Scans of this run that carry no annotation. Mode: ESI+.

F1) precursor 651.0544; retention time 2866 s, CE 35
271.0952 999
433.1307 52
475.1373 45
519.1524 597
565.1464 52

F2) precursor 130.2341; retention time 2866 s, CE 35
73.9513 90
83.9840 999
89.0038 145
112.0042 60

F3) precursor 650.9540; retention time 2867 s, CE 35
271.0617 999
433.2045 49
519.1406 534
565.0753 53

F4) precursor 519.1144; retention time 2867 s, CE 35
271.0966 999
433.1198 211

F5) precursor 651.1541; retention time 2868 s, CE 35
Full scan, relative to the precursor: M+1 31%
271.0740 999
272.0491 166
433.0972 47
475.2327 48
519.1495 632
520.2088 130
565.2288 66

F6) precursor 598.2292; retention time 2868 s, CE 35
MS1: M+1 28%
252.1063 298
270.1676 381
416.2123 396
434.1962 999
452.3297 161
455.1488 57

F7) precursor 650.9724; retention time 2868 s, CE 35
271.0549 999
433.1212 74
519.1561 585
565.1907 55

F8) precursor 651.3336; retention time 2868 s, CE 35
271.0761 999
433.1486 57
475.2012 46
519.2080 599
565.1036 54

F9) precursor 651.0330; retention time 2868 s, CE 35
271.1079 999
433.0980 62
519.1431 585
565.2683 56

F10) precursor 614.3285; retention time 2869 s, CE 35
350.9818 311
386.9725 999
506.2192 248
525.4028 488
581.6220 126
599.6620 823

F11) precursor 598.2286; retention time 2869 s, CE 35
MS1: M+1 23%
252.1861 244
270.1630 259
416.2112 365
434.2668 999
452.4042 122
455.1939 50

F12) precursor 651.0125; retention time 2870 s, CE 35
271.1080 999
433.0547 56
519.1349 611
565.0603 51

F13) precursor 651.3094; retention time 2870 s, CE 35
271.0967 999
433.0633 48
519.1509 560
565.0640 57

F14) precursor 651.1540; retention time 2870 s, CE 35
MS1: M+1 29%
271.0717 999
272.0774 897
273.1018 149
434.0807 53
476.1880 54
519.3675 293
520.1931 893
521.1920 192
565.9957 113

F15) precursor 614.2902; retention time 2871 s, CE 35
308.3010 642
333.6597 999
335.0571 650
555.2901 284

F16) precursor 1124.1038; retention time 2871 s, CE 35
778.8763 722
840.8005 693
859.3074 664
859.9369 599
890.6174 961
892.2407 738
951.1177 560
991.3002 999
1063.9413 622
1064.7769 721

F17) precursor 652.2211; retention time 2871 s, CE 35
271.0999 999
272.0852 171
433.0876 49
519.1811 564
520.2999 153
565.1268 62

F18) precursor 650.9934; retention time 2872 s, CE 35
271.0782 999
433.1951 48
519.1751 574
565.2018 56

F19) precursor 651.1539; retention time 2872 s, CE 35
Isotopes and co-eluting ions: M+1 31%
271.0896 999
433.2009 52
519.1747 575
565.1966 61

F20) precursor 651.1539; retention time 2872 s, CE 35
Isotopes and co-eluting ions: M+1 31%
271.0623 999
272.0615 954
273.1499 109
434.0728 46
476.1608 44
519.2639 261
520.1680 904
521.1365 176
565.5761 42
566.2304 72

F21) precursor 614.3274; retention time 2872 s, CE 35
286.1317 963
299.0537 540
335.6901 549
365.3500 999
570.5571 521
596.2040 485
597.6410 690

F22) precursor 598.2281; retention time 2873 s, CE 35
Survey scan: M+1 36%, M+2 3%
252.1322 164
270.1653 191
416.2675 334
417.3721 66
434.2827 999
435.3520 244
452.2825 142
453.2632 43
455.2303 41

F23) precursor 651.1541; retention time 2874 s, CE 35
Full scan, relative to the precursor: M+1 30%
271.1625 999
433.2151 59
519.2162 576
565.1664 50

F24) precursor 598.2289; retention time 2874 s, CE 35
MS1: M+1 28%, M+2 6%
252.1269 136
270.1481 158
416.2534 290
417.2614 81
434.2011 999
435.2531 230
452.2640 109
554.4097 41

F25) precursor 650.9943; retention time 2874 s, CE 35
271.0518 999
433.1766 47
519.2546 559
565.1784 59

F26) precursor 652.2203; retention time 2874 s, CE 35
271.1145 999
272.0834 171
475.1458 42
519.1790 601
520.2426 215
565.1155 49

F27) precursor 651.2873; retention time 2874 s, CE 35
271.0636 999
433.0590 60
519.1497 612
565.1549 69

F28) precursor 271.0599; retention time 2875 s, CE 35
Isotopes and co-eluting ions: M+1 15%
118.9795 63
121.1035 71
145.0531 209
153.0101 999
154.0084 55
163.0087 74
203.1204 203
225.0394 221
229.0199 328
243.1845 83

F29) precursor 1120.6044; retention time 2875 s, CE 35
777.8792 620
890.0857 379
921.8466 405
961.0372 280
990.1440 145
1004.4702 340
1018.6824 650
1035.7083 202
1061.2473 999
1101.3778 186

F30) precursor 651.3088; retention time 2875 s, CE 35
271.1418 999
433.0986 66
519.1412 568
565.1584 61

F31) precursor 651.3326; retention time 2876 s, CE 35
271.0388 999
433.0864 52
519.1393 614
565.1335 52

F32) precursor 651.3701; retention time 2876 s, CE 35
271.0878 999
433.1475 54
475.2299 41
519.2326 604
565.0744 55

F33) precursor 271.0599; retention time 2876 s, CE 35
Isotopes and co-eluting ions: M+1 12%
119.0182 96
121.0060 107
144.8879 217
152.9620 999
154.0181 82
203.0419 192
211.1289 114
225.1735 250
229.0553 446
243.1116 119

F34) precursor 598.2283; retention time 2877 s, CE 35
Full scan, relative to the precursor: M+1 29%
252.1874 74
270.1508 115
271.1603 68
416.2672 104
417.3163 300
434.2886 412
435.2982 999
436.2669 147
452.4150 60
453.3465 143

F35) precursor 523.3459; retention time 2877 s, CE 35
273.1763 999
274.1786 237
275.0976 717
297.2375 211
345.1494 196
356.1511 169
419.0951 274
435.2516 283
437.1039 525
505.2792 498

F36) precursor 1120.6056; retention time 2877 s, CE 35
519.9376 999
629.6381 188
716.5499 279
790.2553 157
809.7843 133
839.6737 87
878.0326 290
989.8639 172
1061.6121 610

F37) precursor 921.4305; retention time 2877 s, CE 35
308.1163 266
367.2008 238
407.4185 297
582.1689 221
587.5164 213
602.5150 306
667.9609 200
790.2203 931
867.6486 425
911.8735 999

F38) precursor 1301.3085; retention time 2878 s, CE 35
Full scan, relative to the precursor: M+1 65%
1032.9502 999

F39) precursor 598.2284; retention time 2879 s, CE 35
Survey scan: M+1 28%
252.2068 84
270.1696 112
271.1397 115
416.2443 105
417.2930 290
434.3597 548
435.2946 999
436.3145 167
453.2851 151
555.3333 65

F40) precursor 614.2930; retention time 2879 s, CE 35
293.2740 226
383.9779 219
434.2221 135
438.0718 283
480.4728 174
542.5900 381
552.5969 175
563.4119 166
595.8215 999
596.6434 416

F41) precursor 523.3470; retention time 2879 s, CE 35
272.1525 680
273.1964 999
274.2723 426
342.4066 261
362.2533 262
436.1645 552
437.2509 257
448.1173 263
479.2766 439
514.7370 774

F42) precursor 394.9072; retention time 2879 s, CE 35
225.2851 346
305.2329 222
324.7950 477
337.1132 343
338.1128 733
349.0667 472
351.9257 355
367.0294 219
376.3058 999
377.2952 551

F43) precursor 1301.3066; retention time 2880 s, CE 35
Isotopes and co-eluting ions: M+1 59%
658.8606 439
931.3087 420
1202.2915 999
1296.2865 236

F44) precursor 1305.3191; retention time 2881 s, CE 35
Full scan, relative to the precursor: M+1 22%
1011.1224 999
1023.7583 145
1051.7531 303

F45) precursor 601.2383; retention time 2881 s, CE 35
271.1585 95
416.1976 90
417.2410 159
418.2355 257
434.2404 204
435.2579 586
436.2361 999
437.2800 147
453.3561 106
454.3364 152

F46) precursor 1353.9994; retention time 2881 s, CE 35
490.8892 402
703.1958 733
811.8300 341
841.1710 859
973.1548 555
1221.2057 135
1236.4917 209
1249.5773 874
1266.5741 233
1267.3292 999

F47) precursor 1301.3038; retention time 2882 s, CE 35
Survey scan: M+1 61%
741.4581 104
821.0323 486
974.5020 183
1020.0411 182
1243.7159 575
1259.1940 375
1276.1239 999

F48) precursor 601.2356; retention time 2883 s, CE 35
270.1530 84
271.1177 75
272.1992 83
417.2457 120
418.2612 244
434.1739 200
435.2595 512
436.2125 999
437.3004 155
454.2572 137

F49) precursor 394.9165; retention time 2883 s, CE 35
147.1056 462
229.0577 185
270.1883 398
275.2618 193
351.3720 178
365.3205 473
376.3470 999
377.1329 865
379.2703 360
380.4300 418

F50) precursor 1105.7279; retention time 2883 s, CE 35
567.2625 293
607.7451 490
757.9954 606
856.2161 550
932.1621 787
941.5580 711
990.9806 316
1017.2115 525
1068.5250 999
1087.4906 374

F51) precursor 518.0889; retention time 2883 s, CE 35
325.1962 414
337.0485 472
347.0373 644
349.7707 435
386.1464 428
447.2988 451
471.0957 999
475.1878 525
499.1083 454
500.3006 818

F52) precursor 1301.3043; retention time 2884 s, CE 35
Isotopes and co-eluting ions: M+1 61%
817.7391 275
909.6716 610
959.8787 226
1270.9551 543
1272.7715 671
1280.2241 999

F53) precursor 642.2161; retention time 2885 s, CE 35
296.2189 213
314.3365 85
335.3764 119
416.1513 65
434.2896 163
460.2392 136
478.2278 432
496.2832 87
598.1901 999
624.4731 64

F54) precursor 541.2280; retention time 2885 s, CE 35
187.0316 999
188.1857 878
455.3723 243
461.4681 737
479.2442 619
481.0612 400
511.7808 873

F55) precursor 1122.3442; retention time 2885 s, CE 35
534.1912 111
655.1104 150
767.0492 102
778.0076 257
878.1056 588
890.0160 437
924.9786 117
990.1248 999
991.2151 339
1036.6577 145

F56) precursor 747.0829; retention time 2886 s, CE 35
466.1592 288
493.4468 297
554.0368 535
617.4359 400
626.4671 852
701.2698 512
714.5165 544
718.2759 318
724.6265 496
729.3533 999

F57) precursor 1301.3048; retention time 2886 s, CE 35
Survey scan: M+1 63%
840.2736 415
849.6050 152
995.0541 434
1000.8030 185
1047.9847 560
1085.7776 999
1140.8730 149
1144.6207 327
1204.3981 339
1241.0524 191

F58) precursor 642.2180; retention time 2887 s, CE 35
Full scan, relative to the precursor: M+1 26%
252.1549 144
296.2781 259
314.2075 146
434.1308 222
460.4134 231
478.2147 818
598.3138 999
612.4412 122
613.3983 347
615.3764 120

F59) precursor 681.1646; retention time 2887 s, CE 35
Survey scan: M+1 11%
258.0743 42
286.0630 93
301.1132 999
463.1094 57
505.1162 52
549.1327 515
595.0547 72
648.4243 41

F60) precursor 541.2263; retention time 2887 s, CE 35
247.0307 811
301.3700 902
309.2880 648
397.3329 521
479.7080 869
494.3222 999
497.3547 393
508.4316 664
509.2852 649
523.3963 766

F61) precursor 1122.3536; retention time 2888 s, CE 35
547.0272 82
678.0253 79
778.2108 287
790.3179 81
858.2529 80
878.0585 212
890.0994 295
891.3788 106
990.1613 999
991.2839 267

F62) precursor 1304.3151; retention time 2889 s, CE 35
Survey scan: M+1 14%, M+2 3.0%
627.4883 350
972.8458 122
1064.8774 999
1094.4572 162

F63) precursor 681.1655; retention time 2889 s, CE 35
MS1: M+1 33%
285.9171 112
301.1039 999
343.3325 47
463.1493 82
523.1229 51
549.2042 657
595.1993 102
648.4086 73

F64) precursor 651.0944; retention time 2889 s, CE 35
271.0743 999
433.1710 57
519.1807 551
565.0784 56

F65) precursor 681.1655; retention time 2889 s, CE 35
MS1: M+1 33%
286.0690 90
287.1786 40
301.1090 999
302.1692 555
464.1041 42
549.1413 355
550.2105 394
595.2021 41
596.2222 54

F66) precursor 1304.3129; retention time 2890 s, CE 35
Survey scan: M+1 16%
602.4103 838
748.1874 999
1260.7683 676

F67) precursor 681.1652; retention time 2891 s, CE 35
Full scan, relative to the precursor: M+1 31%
286.0912 102
301.1169 999
302.2122 298
549.1500 467
550.2521 232
595.1520 66

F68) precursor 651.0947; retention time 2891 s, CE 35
271.1234 999
433.1851 57
519.1420 594
565.1654 58

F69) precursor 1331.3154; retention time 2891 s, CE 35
787.8156 757
917.9861 505
1077.7366 999
1244.6624 599

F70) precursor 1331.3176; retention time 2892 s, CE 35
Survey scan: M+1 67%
707.3340 669
1115.5417 999
1143.6730 315
1236.7941 489

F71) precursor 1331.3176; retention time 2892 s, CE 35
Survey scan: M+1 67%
492.5205 378
619.5006 511
624.2120 240
768.4966 193
968.0033 200
1020.7719 300
1267.7690 50
1270.9150 999
1314.2679 655

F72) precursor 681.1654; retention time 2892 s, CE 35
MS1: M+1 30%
286.0742 86
287.1508 101
301.1310 999
302.1142 949
303.1417 243
464.1470 71
549.1617 148
550.1425 685
551.1538 328
596.3182 88

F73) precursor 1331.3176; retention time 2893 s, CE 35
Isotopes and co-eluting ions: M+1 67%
541.3771 999
1107.5616 810

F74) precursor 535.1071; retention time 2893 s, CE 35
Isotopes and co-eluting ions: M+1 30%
196.0530 351
284.3470 759
287.2053 999
296.7988 267
474.0342 184
488.3685 279
491.6004 677
506.0428 732
516.4016 957
517.2879 760

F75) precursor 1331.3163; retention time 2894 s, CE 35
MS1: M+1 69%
488.8992 433
671.3962 46
795.3948 115
1076.1934 321
1199.2776 117
1212.1719 167
1286.5536 489
1288.9205 999

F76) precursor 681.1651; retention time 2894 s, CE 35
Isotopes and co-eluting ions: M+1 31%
286.0694 84
287.1835 85
301.1528 999
302.1020 920
303.2265 218
506.1918 63
549.3489 223
550.1900 612
551.2545 249
596.1452 92

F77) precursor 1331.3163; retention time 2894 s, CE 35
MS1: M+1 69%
635.4108 40
855.5086 96
1068.3875 162
1084.3342 137
1197.2258 779
1231.1537 249
1291.8899 556
1300.3882 309
1302.0917 87
1310.3721 999

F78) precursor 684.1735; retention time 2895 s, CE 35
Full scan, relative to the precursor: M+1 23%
287.1182 114
288.1078 81
301.1868 872
302.1119 999
303.1612 685
304.2013 325
550.2233 202
551.1729 414
552.2665 744
598.3049 154

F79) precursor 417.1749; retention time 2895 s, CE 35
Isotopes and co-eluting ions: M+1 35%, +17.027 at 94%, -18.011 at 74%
210.1904 84
252.0926 999
253.1309 465
270.2272 533
271.2200 220
373.3786 92
398.8567 115

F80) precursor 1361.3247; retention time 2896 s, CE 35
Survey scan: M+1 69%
624.9367 832
799.3685 205
1301.8870 999

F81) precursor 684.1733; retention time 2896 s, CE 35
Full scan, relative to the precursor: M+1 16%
287.2305 80
301.1725 762
302.1110 999
303.1404 623
304.2009 408
507.9293 81
550.1983 213
551.2831 379
552.2832 625
598.2499 134

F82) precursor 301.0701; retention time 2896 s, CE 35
286.0836 999
287.0795 121

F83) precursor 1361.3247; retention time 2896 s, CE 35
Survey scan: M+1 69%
1183.4344 846
1277.0803 999
1343.4594 146

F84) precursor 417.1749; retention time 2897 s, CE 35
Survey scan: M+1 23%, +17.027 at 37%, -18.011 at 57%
192.1568 42
210.2085 80
252.0817 999
253.2232 328
270.1924 601
271.1538 180
398.3397 64
399.2672 93

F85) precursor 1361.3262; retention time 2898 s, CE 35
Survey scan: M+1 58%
634.5312 469
1083.7959 999

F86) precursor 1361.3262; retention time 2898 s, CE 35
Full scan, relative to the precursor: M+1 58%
563.0524 722
681.3173 465
917.6515 866
1241.1128 999
1317.6149 665
1343.5613 337

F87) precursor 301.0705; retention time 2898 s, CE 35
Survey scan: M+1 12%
286.0659 999
287.1675 154

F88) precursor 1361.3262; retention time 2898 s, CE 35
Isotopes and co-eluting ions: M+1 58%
1187.6003 149
1231.7612 169
1262.6575 999
1306.4592 118
1323.2124 571
1345.0264 214

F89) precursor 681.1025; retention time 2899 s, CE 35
286.0683 89
301.1140 999
463.1421 66
505.1974 40
549.1369 472
595.1068 73

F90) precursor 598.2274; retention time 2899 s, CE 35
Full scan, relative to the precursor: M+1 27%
252.1047 158
270.1357 139
416.2625 292
434.2437 999
452.2751 103
554.2859 42

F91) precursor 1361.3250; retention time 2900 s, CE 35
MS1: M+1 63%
737.9105 78
1080.9396 731
1185.0410 242
1209.2451 484
1263.8994 545
1315.0402 360
1330.7688 185
1338.8441 999
1347.6533 631

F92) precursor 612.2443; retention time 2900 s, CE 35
266.1846 41
284.2103 65
430.2121 151
448.2635 999
466.2879 73
568.2263 89

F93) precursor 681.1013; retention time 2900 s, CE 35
286.1215 89
301.1464 999
463.2347 59
549.2582 465
595.2141 68

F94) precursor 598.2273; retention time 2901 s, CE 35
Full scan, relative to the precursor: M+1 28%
252.2040 179
270.2229 146
416.2569 332
434.2508 999
452.2568 151
455.2095 41

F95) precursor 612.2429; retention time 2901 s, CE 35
284.2067 61
430.2635 191
448.3300 999
466.3472 92
568.5622 60

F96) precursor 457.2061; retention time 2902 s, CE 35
132.9751 84
191.0620 345
208.9798 370
305.1332 219
403.1067 52
413.1621 107
421.0201 222
438.5201 244
439.1571 999

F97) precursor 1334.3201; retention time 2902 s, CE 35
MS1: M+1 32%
540.5874 999
1315.7224 472

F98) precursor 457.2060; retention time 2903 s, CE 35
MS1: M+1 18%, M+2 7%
191.1184 337
209.1323 339
305.0120 169
394.9861 47
411.3824 42
412.7197 41
413.3669 94
421.1134 215
438.4116 130
439.1280 999

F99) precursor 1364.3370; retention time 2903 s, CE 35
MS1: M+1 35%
483.3839 365
769.5370 999
1301.6038 230

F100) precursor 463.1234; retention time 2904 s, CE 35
301.1063 999

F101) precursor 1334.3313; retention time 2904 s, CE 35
1043.2299 144
1172.9270 439
1301.5201 494
1315.7698 999

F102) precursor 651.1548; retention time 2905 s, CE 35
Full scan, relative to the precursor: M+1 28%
271.0523 999
433.1703 57
519.2352 597
565.1857 58

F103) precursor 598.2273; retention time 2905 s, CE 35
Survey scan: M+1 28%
252.1798 175
270.1887 132
416.2323 264
417.3342 84
434.2569 999
435.3049 195
452.2911 121

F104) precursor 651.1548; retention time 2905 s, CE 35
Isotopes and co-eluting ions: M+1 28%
271.0959 999
272.0763 954
273.1554 106
434.1384 69
476.1589 54
519.1717 206
520.1523 978
521.2410 168
566.1866 104

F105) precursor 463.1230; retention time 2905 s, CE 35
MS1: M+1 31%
301.1223 999

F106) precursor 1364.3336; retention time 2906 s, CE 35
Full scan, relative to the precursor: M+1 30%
1083.0713 550
1222.1138 231
1287.2985 999

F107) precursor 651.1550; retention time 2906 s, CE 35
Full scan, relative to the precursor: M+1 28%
271.0859 999
433.1763 49
519.1675 555
565.1802 50

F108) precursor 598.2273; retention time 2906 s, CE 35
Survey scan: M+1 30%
252.1857 170
270.1279 122
416.2420 268
417.2366 48
434.2387 999
435.3038 214
452.3434 130

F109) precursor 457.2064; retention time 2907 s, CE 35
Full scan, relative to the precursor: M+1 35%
209.1111 176
305.1104 271
307.3134 107
326.3934 101
413.2405 227
414.1568 217
421.0450 148
422.3482 178
439.2584 381
440.3850 999

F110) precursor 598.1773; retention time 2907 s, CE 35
252.1844 193
270.2025 125
416.2381 305
434.2223 999
452.3519 125
455.2587 40
554.4511 43

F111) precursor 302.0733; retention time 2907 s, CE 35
286.1349 999
287.0798 371
288.1222 57

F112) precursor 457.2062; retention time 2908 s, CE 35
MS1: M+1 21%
191.0524 54
192.2016 97
414.0935 58
422.0476 221
440.1329 999

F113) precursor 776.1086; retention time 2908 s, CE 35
315.3322 257
470.3250 359
471.1601 335
555.3790 479
567.3820 340
647.1006 369
726.2133 235
729.8920 571
757.4599 999
767.6174 407

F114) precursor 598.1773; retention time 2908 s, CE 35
252.1413 228
270.2039 137
416.2957 351
434.2250 999
452.2866 127

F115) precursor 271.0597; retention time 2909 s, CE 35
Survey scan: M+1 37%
145.0699 383
152.9879 999
203.0445 186
211.1060 193
215.1097 101
225.0946 166
229.1013 420
239.2575 115
243.1271 318
253.1877 428

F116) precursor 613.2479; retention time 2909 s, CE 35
284.2249 54
430.3765 178
448.2988 999
449.3001 153
466.3235 85
568.3839 75

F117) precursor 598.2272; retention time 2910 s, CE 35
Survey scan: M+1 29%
252.1454 155
253.1882 120
270.1323 113
416.2546 111
417.2153 290
434.2201 465
435.2430 999
436.2908 166
453.2905 109
555.3906 75

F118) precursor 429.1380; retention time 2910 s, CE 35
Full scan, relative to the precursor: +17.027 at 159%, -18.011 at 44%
246.9769 199
271.1421 139
289.0227 227
341.2758 118
354.3824 146
384.4379 135
385.3747 364
393.3495 146
410.3125 482
411.2938 999

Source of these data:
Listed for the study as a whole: Petroselinum crispum, blank sample
MS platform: LTQ-FT (Thermo Fisher Scientific)
Sample: treatment: cultivation shelf grown; organism: Petroselinum crispum; cultivar: Paramount; tissue: shoot
Data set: LC-MS analysis of parsley
Accession: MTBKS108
